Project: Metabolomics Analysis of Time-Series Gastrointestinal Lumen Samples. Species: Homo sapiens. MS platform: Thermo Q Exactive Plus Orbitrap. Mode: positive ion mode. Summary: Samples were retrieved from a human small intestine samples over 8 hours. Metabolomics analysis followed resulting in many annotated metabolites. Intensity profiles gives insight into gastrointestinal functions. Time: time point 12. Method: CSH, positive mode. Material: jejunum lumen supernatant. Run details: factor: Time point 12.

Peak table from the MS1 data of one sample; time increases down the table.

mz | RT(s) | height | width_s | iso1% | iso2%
214.145 | 177 | 4.2e5 | 4 | - | -
131.163 | 178 | 3.3e5 | 3 | - | -
225.210 | 178 | 1.3e5 | 7 | - | -
278.894 | 178 | 1.8e5 | 8 | - | -
308.296 | 178 | 1.2e5 | 3 | - | -
367.283 | 179 | 1.1e6 | 3 | 22 | -
345.302 | 179 | 1.2e5 | 2 | - | -
187.062 | 179 | 2.6e5 | 11 | - | -
585.273 | 179 | 2.0e5 | 2 | - | -
456.349 | 179 | 1.5e5 | 2 | - | -
356.911 | 179 | 2.3e5 | 8 | - | -
362.928 | 179 | 2.1e5 | 9 | - | -
158.965 | 180 | 1.5e5 | 11 | - | -
214.958 | 180 | 1.5e5 | 12 | - | -
288.923 | 180 | 4.7e5 | 9 | - | -
535.273 | 180 | 1.7e5 | 2 | - | -
716.478 | 180 | 1.4e5 | 2 | - | -
213.229 | 180 | 1.3e5 | 7 | - | -
588.449 | 181 | 1.0e6 | 3 | 35 | -
602.465 | 181 | 6.9e5 | 3 | 34 | -
545.382 | 181 | 5.2e5 | 2 | - | -
559.398 | 181 | 4.6e5 | 3 | 31 | -
381.301 | 181 | 2.2e5 | 2 | - | -
574.434 | 181 | 2.1e5 | 2 | 52 | -
539.300 | 181 | 2.1e5 | 2 | - | -
294.940 | 181 | 1.4e5 | 7 | - | -
532.387 | 181 | 1.3e5 | 2 | - | -
226.952 | 181 | 7.2e5 | 10 | - | -
196.160 | 181 | 1.5e5 | 18 | - | -
214.068 | 181 | 1.3e5 | 10 | - | -
430.915 | 182 | 1.9e5 | 8 | - | -
216.924 | 182 | 3.1e5 | 9 | - | -
414.271 | 182 | 1.6e5 | 7 | - | -
250.179 | 183 | 6.0e5 | 3 | - | -
430.366 | 183 | 5.0e5 | 2 | - | -
459.418 | 183 | 3.6e5 | 2 | - | -
444.381 | 183 | 2.5e5 | 2 | - | -
193.160 | 183 | 2.4e5 | 3 | - | -
417.370 | 183 | 1.9e5 | 2 | - | -
221.176 | 183 | 1.5e5 | 2 | - | -
227.213 | 183 | 1.4e5 | 2 | - | -
334.312 | 183 | 1.4e5 | 2 | - | -
487.449 | 183 | 1.1e6 | 2 | 31 | -
270.244 | 183 | 7.9e5 | 2 | 13 | -
214.151 | 183 | 3.3e5 | 2 | - | -
211.170 | 183 | 2.6e5 | 2 | - | -
266.174 | 183 | 2.5e5 | 2 | - | -
209.155 | 183 | 2.4e5 | 2 | - | -
175.149 | 183 | 2.1e5 | 2 | - | -
208.171 | 183 | 1.8e5 | 2 | - | -
214.065 | 183 | 1.4e5 | 8 | - | -
181.159 | 183 | 1.4e5 | 2 | - | -
301.196 | 183 | 1.3e5 | 16 | - | -
163.149 | 183 | 1.3e5 | 3 | - | -
122.097 | 183 | 1.3e5 | 4 | - | -
214.113 | 183 | 1.3e5 | 3 | - | -
173.133 | 183 | 1.2e5 | 2 | - | -
310.312 | 184 | 3.3e5 | 3 | - | -
328.322 | 184 | 3.2e5 | 3 | - | -
455.336 | 184 | 1.8e5 | 2 | - | -
196.181 | 184 | 1.7e5 | 18 | - | -
713.613 | 184 | 1.0e6 | 2 | - | -
496.342 | 184 | 8.1e5 | 3 | 19 | -
253.254 | 184 | 6.0e5 | 2 | - | -
236.169 | 184 | 5.9e5 | 3 | 7 | -
140.069 | 184 | 5.2e5 | 3 | - | -
511.285 | 184 | 4.8e5 | 3 | 41 | -
740.549 | 184 | 4.6e5 | 3 | - | -
855.580 | 184 | 4.0e5 | 2 | 55 | -
429.254 | 184 | 3.0e5 | 3 | - | -
773.548 | 184 | 2.3e5 | 2 | - | -
735.537 | 184 | 2.1e5 | 2 | - | -
798.702 | 184 | 1.8e5 | 2 | 53 | -
336.252 | 184 | 1.7e5 | 4 | - | -
534.361 | 184 | 1.7e5 | 3 | - | -
1085.841 | 184 | 1.6e5 | 2 | - | -
522.358 | 184 | 1.5e5 | 2 | - | -
198.197 | 184 | 1.4e5 | 18 | - | -
297.263 | 184 | 1.2e5 | 4 | - | -
135.102 | 185 | 5.9e5 | 2 | - | -
214.147 | 185 | 5.8e5 | 8 | - | -
741.647 | 185 | 3.4e5 | 2 | - | -
383.257 | 185 | 2.8e5 | 5 | 35 | -
784.688 | 185 | 2.4e5 | 3 | 57 | -
271.264 | 185 | 1.9e5 | 2 | - | -
525.376 | 185 | 1.4e5 | 3 | - | -
678.473 | 185 | 8.4e5 | 3 | 45 | 10
497.242 | 185 | 2.4e5 | 4 | - | -
503.259 | 185 | 1.4e5 | 3 | - | -
332.296 | 186 | 2.5e5 | 2 | - | -
343.333 | 186 | 2.4e5 | 19 | 15 | -
180.103 | 186 | 1.5e5 | 14 | - | -
178.123 | 186 | 1.4e5 | 9 | - | -
565.229 | 186 | 1.3e5 | 2 | - | -
359.328 | 186 | 1.2e5 | 7 | - | -
341.318 | 186 | 1.8e5 | 18 | - | -
214.031 | 187 | 5.2e5 | 7 | - | -
451.305 | 187 | 4.2e5 | 4 | 26 | -
474.381 | 187 | 2.5e5 | 4 | 29 | -
583.417 | 187 | 1.6e5 | 2 | - | -
213.228 | 187 | 1.5e5 | 5 | - | -
446.349 | 187 | 3.7e5 | 3 | - | -
214.037 | 188 | 3.4e5 | 8 | - | -
510.357 | 188 | 1.9e5 | 3 | 21 | -
180.160 | 188 | 1.5e5 | 6 | - | -
135.102 | 188 | 6.7e5 | 5 | 6 | -
395.278 | 188 | 1.8e5 | 3 | - | -
278.894 | 188 | 1.4e5 | 5 | - | -
362.928 | 189 | 2.5e5 | 5 | - | -
352.899 | 189 | 1.4e5 | 5 | - | -
226.952 | 189 | 8.9e5 | 6 | - | -
288.923 | 189 | 4.4e5 | 5 | - | -
220.935 | 189 | 2.0e5 | 5 | - | -
420.887 | 189 | 1.5e5 | 4 | - | -
216.924 | 190 | 3.3e5 | 5 | - | -
356.911 | 190 | 2.2e5 | 5 | - | -
430.915 | 190 | 2.2e5 | 5 | - | -
187.058 | 190 | 2.1e5 | 7 | - | -
456.407 | 190 | 1.9e5 | 2 | - | -
429.242 | 190 | 1.7e5 | 4 | - | -
455.336 | 190 | 1.3e5 | 2 | - | -
424.898 | 190 | 1.2e5 | 5 | - | -
294.940 | 190 | 1.2e5 | 5 | - | -
158.965 | 190 | 1.7e5 | 5 | - | -
283.276 | 190 | 1.5e5 | 19 | - | -
435.324 | 190 | 1.5e5 | 5 | - | -
218.921 | 190 | 1.3e5 | 5 | - | -
385.237 | 190 | 1.3e5 | 3 | - | -
438.350 | 191 | 1.8e5 | 2 | - | -
161.097 | 191 | 1.4e5 | 2 | - | -
356.281 | 191 | 8.2e5 | 2 | - | -
249.186 | 191 | 7.2e5 | 2 | 21 | -
198.177 | 191 | 2.6e5 | 20 | - | -
561.420 | 192 | 5.8e5 | 2 | 27 | -
519.373 | 192 | 5.3e5 | 2 | - | -
363.254 | 192 | 5.3e5 | 4 | - | -
214.145 | 192 | 4.9e5 | 9 | - | -
575.436 | 192 | 4.0e5 | 2 | - | -
341.270 | 192 | 3.2e5 | 2 | - | -
241.174 | 192 | 2.2e5 | 20 | - | -
297.263 | 192 | 1.3e5 | 11 | - | -
210.111 | 192 | 1.2e5 | 3 | - | -
214.102 | 192 | 9.8e5 | 121 | - | -
236.169 | 192 | 8.1e5 | 4 | - | -
483.265 | 192 | 7.1e5 | 3 | 30 | -
214.034 | 192 | 7.0e5 | 11 | - | -
443.350 | 192 | 4.5e5 | 2 | - | -
336.252 | 192 | 3.1e5 | 4 | - | -
491.342 | 192 | 3.1e5 | 2 | - | -
142.997 | 192 | 2.7e5 | 37 | - | -
496.297 | 192 | 2.1e5 | 2 | - | -
497.345 | 192 | 2.1e5 | 3 | - | -
894.602 | 192 | 1.8e5 | 2 | - | -
740.488 | 192 | 1.2e5 | 2 | - | -
265.254 | 192 | 8.8e5 | 3 | 15 | -
608.418 | 192 | 7.8e5 | 2 | 45 | -
465.301 | 192 | 5.9e5 | 3 | - | -
405.320 | 192 | 3.2e5 | 2 | - | -
422.139 | 192 | 1.6e5 | 3 | - | -
214.151 | 193 | 5.4e5 | 5 | - | -
840.640 | 193 | 4.6e5 | 3 | 61 | -
1646.178 | 193 | 4.3e5 | 3 | 76 | -
460.346 | 193 | 3.7e5 | 3 | - | -
195.158 | 193 | 3.2e5 | 164 | - | -
506.272 | 193 | 3.1e5 | 3 | - | -
551.253 | 193 | 2.8e5 | 5 | 31 | -
1224.891 | 193 | 2.7e5 | 2 | - | -
140.998 | 193 | 1.2e5 | 18 | - | -
486.417 | 194 | 7.7e5 | 3 | 40 | -
557.270 | 194 | 4.0e5 | 2 | - | -
214.071 | 194 | 2.8e5 | 50 | - | -
811.573 | 194 | 6.1e5 | 2 | 52 | -
472.402 | 194 | 3.8e5 | 2 | - | -
283.276 | 195 | 1.4e5 | 3 | - | -
288.923 | 195 | 3.2e5 | 2 | - | -
429.242 | 195 | 3.0e5 | 2 | 29 | -
242.122 | 195 | 2.2e5 | 6 | - | -
220.935 | 195 | 1.9e5 | 2 | - | -
362.928 | 195 | 1.8e5 | 2 | - | -
430.915 | 195 | 1.6e5 | 2 | - | -
226.952 | 196 | 8.3e5 | 4 | - | -
465.379 | 196 | 2.9e5 | 3 | - | -
422.329 | 196 | 2.5e5 | 3 | - | -
216.924 | 196 | 2.5e5 | 3 | - | -
450.360 | 196 | 2.1e5 | 3 | - | -
341.318 | 196 | 1.8e5 | 3 | - | -
159.027 | 196 | 1.2e5 | 8 | - | -
480.398 | 196 | 3.0e5 | 3 | - | -
343.333 | 196 | 2.3e5 | 3 | - | -
158.965 | 196 | 1.9e5 | 3 | - | -
196.181 | 196 | 1.5e5 | 6 | - | -
310.312 | 197 | 8.0e5 | 3 | 23 | -
725.534 | 197 | 1.8e5 | 1 | - | -
457.289 | 197 | 1.6e5 | 2 | - | -
457.187 | 197 | 1.5e5 | 2 | - | -
549.378 | 197 | 1.3e5 | 1 | - | -
518.324 | 197 | 7.7e5 | 4 | - | -
332.294 | 197 | 7.1e5 | 2 | - | -
296.260 | 197 | 6.3e5 | 13 | - | -
607.360 | 197 | 4.8e5 | 3 | 46 | -
300.146 | 197 | 4.8e5 | 18 | - | -
546.355 | 197 | 4.7e5 | 4 | 27 | -
570.403 | 197 | 4.6e5 | 2 | 34 | -
580.423 | 197 | 4.0e5 | 2 | 41 | -
369.353 | 197 | 3.3e5 | 2 | - | -
453.320 | 197 | 2.4e5 | 2 | - | -
393.237 | 197 | 2.1e5 | 2 | 19 | -
318.302 | 197 | 1.4e5 | 3 | - | -
407.172 | 197 | 1.3e5 | 3 | - | -
217.106 | 197 | 1.2e5 | 8 | - | -
585.379 | 197 | 8.4e5 | 2 | 37 | -
320.257 | 197 | 6.3e5 | 4 | 20 | -
620.455 | 197 | 4.4e5 | 2 | 44 | -
625.410 | 197 | 4.4e5 | 2 | - | -
524.373 | 197 | 4.0e5 | 4 | 31 | -
125.987 | 197 | 3.7e5 | 2 | - | -
336.252 | 197 | 3.4e5 | 5 | 12 | -
380.211 | 197 | 3.3e5 | 2 | - | -
367.283 | 197 | 2.9e5 | 2 | - | -
318.242 | 197 | 2.8e5 | 4 | - | -
390.281 | 197 | 2.7e5 | 3 | - | -
582.379 | 197 | 2.3e5 | 2 | 36 | -
298.275 | 197 | 1.9e5 | 6 | - | -
360.324 | 197 | 1.8e5 | 3 | - | -
167.013 | 197 | 1.5e5 | 3 | - | -
604.360 | 197 | 1.3e5 | 2 | - | -
334.236 | 197 | 1.3e5 | 4 | - | -
522.358 | 197 | 1.3e5 | 4 | - | -
339.222 | 198 | 1.1e6 | 2 | 18 | -
321.211 | 198 | 1.0e6 | 2 | 17 | -
236.169 | 198 | 9.8e5 | 5 | 12 | -
304.262 | 198 | 9.0e5 | 3 | 23 | -
609.485 | 198 | 8.4e5 | 3 | 38 | -
496.342 | 198 | 8.1e5 | 4 | 24 | -
631.468 | 198 | 7.3e5 | 3 | 43 | -
214.031 | 198 | 6.4e5 | 4 | - | -
282.280 | 198 | 6.2e5 | 4 | 20 | -
367.217 | 198 | 4.6e5 | 2 | - | -
760.521 | 198 | 4.4e5 | 2 | 40 | -
378.210 | 198 | 4.1e5 | 2 | - | -
210.111 | 198 | 4.1e5 | 4 | - | -
782.503 | 198 | 3.8e5 | 2 | - | -
218.152 | 198 | 3.4e5 | 3 | - | -
804.485 | 198 | 3.0e5 | 2 | 70 | -
447.348 | 198 | 2.9e5 | 6 | 18 | -
777.548 | 198 | 2.9e5 | 2 | 61 | -
353.267 | 198 | 2.9e5 | 3 | - | -
655.489 | 198 | 2.4e5 | 2 | 54 | -
343.203 | 198 | 1.9e5 | 2 | - | -
283.265 | 198 | 1.9e5 | 3 | - | -
687.421 | 198 | 1.9e5 | 2 | - | -
300.291 | 198 | 1.7e5 | 2 | - | -
294.244 | 198 | 1.7e5 | 5 | - | -
396.234 | 198 | 1.6e5 | 2 | - | -
405.171 | 198 | 1.6e5 | 2 | - | -
196.095 | 198 | 1.5e5 | 3 | - | -
220.168 | 198 | 1.5e5 | 2 | - | -
167.035 | 198 | 1.5e5 | 5 | - | -
352.247 | 198 | 1.3e5 | 4 | - | -
351.252 | 198 | 1.2e5 | 2 | - | -
357.338 | 198 | 7.8e5 | 2 | 27 | -
395.216 | 198 | 5.0e5 | 3 | 19 | -
279.306 | 198 | 4.8e5 | 2 | - | -
389.199 | 198 | 4.6e5 | 4 | 19 | -
407.315 | 198 | 4.1e5 | 1 | - | -
402.396 | 198 | 4.0e5 | 3 | 33 | -
391.256 | 198 | 2.2e5 | 4 | - | -
401.375 | 198 | 1.8e5 | 3 | - | -
339.327 | 198 | 1.4e5 | 2 | - | -
164.921 | 198 | 1.4e5 | 4 | - | -
302.247 | 198 | 1.3e5 | 2 | - | -
394.295 | 198 | 1.2e5 | 4 | - | -
494.362 | 199 | 6.7e5 | 2 | 25 | -
280.265 | 199 | 6.3e5 | 15 | 23 | -
489.315 | 199 | 6.2e5 | 2 | 32 | -
359.317 | 199 | 5.2e5 | 2 | - | -
685.538 | 199 | 5.2e5 | 2 | - | -
721.562 | 199 | 3.6e5 | 2 | - | -
976.786 | 199 | 3.2e5 | 2 | - | -
397.273 | 199 | 3.1e5 | 3 | - | -
506.341 | 199 | 2.1e5 | 2 | - | -
196.160 | 199 | 1.5e5 | 14 | - | -
121.029 | 199 | 1.4e5 | 4 | - | -
739.609 | 199 | 2.6e5 | 2 | - | -
295.301 | 199 | 2.5e5 | 2 | - | -
376.344 | 199 | 2.5e5 | 2 | - | -
391.316 | 199 | 1.8e5 | 6 | - | -
457.187 | 199 | 1.8e5 | 2 | - | -
576.420 | 199 | 1.6e5 | 2 | - | -
341.306 | 199 | 1.3e5 | 2 | - | -
214.035 | 200 | 6.5e5 | 5 | 9 | -
534.373 | 200 | 3.2e5 | 2 | - | -
312.327 | 200 | 2.5e5 | 3 | - | -
298.312 | 200 | 1.7e5 | 2 | - | -
214.113 | 200 | 1.7e5 | 5 | - | -
214.957 | 200 | 1.5e5 | 2 | - | -
346.312 | 200 | 1.3e5 | 2 | - | -
315.211 | 200 | 1.2e5 | 7 | - | -
196.119 | 200 | 1.2e5 | 21 | - | -
343.333 | 200 | 3.2e5 | 10 | - | -
596.418 | 201 | 5.5e5 | 3 | 40 | -
623.355 | 201 | 1.5e5 | 2 | - | -
182.191 | 202 | 7.0e5 | 214 | - | -
341.318 | 202 | 1.6e5 | 10 | - | -
459.418 | 202 | 1.3e5 | 2 | - | -
214.150 | 203 | 5.9e5 | 10 | - | -
336.328 | 203 | 5.5e5 | 2 | 25 | -
628.198 | 203 | 3.0e5 | 3 | 51 | 45
356.911 | 203 | 2.0e5 | 10 | - | -
381.386 | 203 | 1.9e5 | 2 | - | -
358.309 | 203 | 1.7e5 | 2 | - | -
214.030 | 203 | 4.5e5 | 5 | - | -
196.162 | 203 | 1.3e5 | 14 | - | -
214.110 | 203 | 2.7e5 | 51 | - | -
407.315 | 203 | 1.3e5 | 2 | - | -
310.312 | 204 | 3.3e5 | 3 | - | -
288.923 | 204 | 4.3e5 | 11 | - | -
925.525 | 205 | 6.5e5 | 6 | 68 | 16
947.507 | 205 | 2.3e5 | 7 | 58 | -
991.470 | 205 | 1.5e5 | 3 | 67 | -
786.536 | 205 | 2.0e5 | 2 | - | -
969.488 | 205 | 2.0e5 | 6 | 45 | -
440.448 | 205 | 1.2e5 | 2 | - | -
225.210 | 206 | 1.4e5 | 2 | - | -
214.106 | 206 | 4.9e5 | 50 | - | -
214.071 | 206 | 3.3e5 | 18 | - | -
362.928 | 206 | 3.1e5 | 10 | - | -
779.564 | 206 | 2.8e5 | 2 | - | -
167.155 | 206 | 1.6e5 | 7 | - | -
350.307 | 207 | 3.9e5 | 2 | 27 | -
213.228 | 207 | 1.7e5 | 4 | - | -
214.958 | 207 | 1.6e5 | 5 | - | -
239.150 | 207 | 1.2e5 | 5 | - | -
214.147 | 207 | 6.6e5 | 20 | - | -
701.622 | 207 | 1.7e5 | 2 | 56 | -
907.514 | 207 | 1.6e5 | 6 | - | -
214.144 | 207 | 4.3e5 | 6 | - | -
430.915 | 209 | 3.0e5 | 10 | - | -
568.429 | 209 | 1.5e5 | 2 | - | -
218.921 | 209 | 1.3e5 | 11 | - | -
196.181 | 209 | 1.7e5 | 21 | - | -
637.471 | 209 | 1.3e5 | 2 | - | -
167.034 | 211 | 1.0e6 | 3 | - | -
121.029 | 211 | 9.6e5 | 2 | - | -
637.371 | 211 | 7.4e5 | 3 | 40 | -
779.564 | 211 | 6.7e5 | 2 | 36 | -
261.150 | 211 | 4.5e5 | 2 | - | -
481.256 | 211 | 4.4e5 | 3 | - | -
209.082 | 211 | 4.3e5 | 2 | - | -
454.294 | 211 | 3.5e5 | 3 | - | -
819.520 | 211 | 3.4e5 | 2 | 55 | -
762.538 | 211 | 3.4e5 | 2 | - | -
191.071 | 211 | 3.0e5 | 2 | - | -
123.099 | 211 | 2.8e5 | 2 | - | -
304.180 | 211 | 1.9e5 | 2 | - | -
123.102 | 211 | 1.4e5 | 3 | - | -
615.389 | 211 | 7.9e5 | 3 | 35 | -
449.339 | 211 | 7.3e5 | 11 | 21 | -
705.359 | 211 | 2.7e5 | 3 | - | -
139.124 | 212 | 6.4e5 | 30 | - | -
210.059 | 212 | 1.4e5 | 8 | - | -
164.137 | 212 | 1.4e5 | 2 | - | -
783.578 | 212 | 8.8e5 | 2 | 45 | -
444.407 | 212 | 3.3e5 | 2 | - | -
259.192 | 212 | 2.1e5 | 2 | - | -
402.359 | 212 | 1.8e5 | 2 | - | -
214.068 | 212 | 1.8e5 | 5 | - | -
745.575 | 213 | 1.4e5 | 2 | - | -
447.433 | 214 | 5.2e5 | 2 | 35 | -
405.386 | 214 | 4.9e5 | 2 | 30 | -
339.347 | 214 | 4.7e5 | 3 | - | -
461.448 | 214 | 3.1e5 | 2 | - | -
196.160 | 214 | 1.7e5 | 12 | - | -
425.448 | 214 | 1.5e5 | 2 | - | -
762.537 | 214 | 2.7e5 | 3 | 64 | -
658.445 | 214 | 1.7e5 | 2 | - | -
383.401 | 214 | 1.3e5 | 3 | - | -
441.335 | 214 | 1.3e5 | 3 | - | -
395.315 | 215 | 2.2e5 | 2 | - | -
278.894 | 216 | 1.9e5 | 13 | - | -
490.428 | 216 | 4.3e5 | 4 | 41 | -
424.899 | 216 | 1.7e5 | 11 | - | -
158.191 | 216 | 1.3e5 | 2 | - | -
196.162 | 216 | 1.2e5 | 12 | - | -
488.874 | 217 | 1.5e5 | 11 | - | -
420.887 | 217 | 2.3e5 | 11 | - | -
214.149 | 217 | 6.5e5 | 7 | 11 | -
142.004 | 217 | 3.5e5 | 58 | - | -
430.915 | 218 | 3.6e5 | 12 | - | -
220.935 | 218 | 2.4e5 | 14 | - | -
530.863 | 218 | 1.4e5 | 3 | - | -
466.887 | 218 | 1.2e5 | 7 | - | -
346.882 | 218 | 1.4e5 | 11 | - | -
214.145 | 219 | 5.7e5 | 7 | - | -
139.124 | 219 | 5.3e5 | 2 | - | -
356.911 | 219 | 2.8e5 | 12 | - | -
534.875 | 219 | 1.3e5 | 6 | - | -
368.427 | 220 | 8.5e5 | 3 | 28 | -
449.325 | 220 | 1.4e5 | 3 | - | -
198.197 | 220 | 1.3e5 | 8 | - | -
